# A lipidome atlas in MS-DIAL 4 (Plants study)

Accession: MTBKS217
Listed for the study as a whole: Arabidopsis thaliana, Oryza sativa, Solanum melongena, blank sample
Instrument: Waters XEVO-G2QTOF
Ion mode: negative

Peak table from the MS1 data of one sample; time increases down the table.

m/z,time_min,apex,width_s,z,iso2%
939.5401,10.29,6.1e2,2,1,-
221.8467,10.29,5.8e2,2,-,-
819.5327,10.29,3.8e2,2,-,-
137.0367,10.29,3.6e2,6,-,-
820.5387,10.29,3.4e2,2,-,-
113.0029,10.29,2.6e2,2,-,-
669.4531,10.30,7.5e2,5,1,-
696.4742,10.30,5.6e2,6,-,-
134.0408,10.30,2.7e2,2,-,-
102.9346,10.30,2.6e2,2,-,-
249.9807,10.31,2.7e2,2,-,-
112.9860,10.31,2.4e2,2,-,-
101.9334,10.32,3.5e2,4,-,-
219.8449,10.32,3.2e2,4,-,-
137.0111,10.32,2.8e2,3,-,-
130.0406,10.32,2.6e2,7,-,-
357.8842,10.32,2.6e2,2,-,-
164.8945,10.32,2.5e2,3,-,-
377.2760,10.32,3.0e2,4,-,-
672.4715,10.33,5.1e2,4,-,-
257.8195,10.33,3.6e2,5,-,-
159.8912,10.33,2.6e2,1,-,-
397.1106,10.33,2.4e2,3,-,-
146.9655,10.33,4.7e2,8,-,-
139.0097,10.33,2.7e2,3,-,-
231.9320,10.34,5.9e2,2,-,-
197.8056,10.34,3.0e2,4,-,-
320.7183,10.35,4.6e2,2,-,-
243.9535,10.35,4.0e2,2,-,-
485.2776,10.35,3.6e2,1,-,-
377.2812,10.35,3.2e2,3,-,-
106.0410,10.35,3.7e2,5,-,-
187.9456,10.35,2.7e2,3,-,-
159.8938,10.36,2.5e2,3,-,-
166.0606,10.36,2.6e2,2,-,-
123.0567,10.37,6.0e2,2,-,-
148.0517,10.37,3.3e2,7,-,-
162.8915,10.37,4.6e2,3,-,-
320.7140,10.37,3.1e2,3,-,-
125.0361,10.37,2.6e2,3,-,-
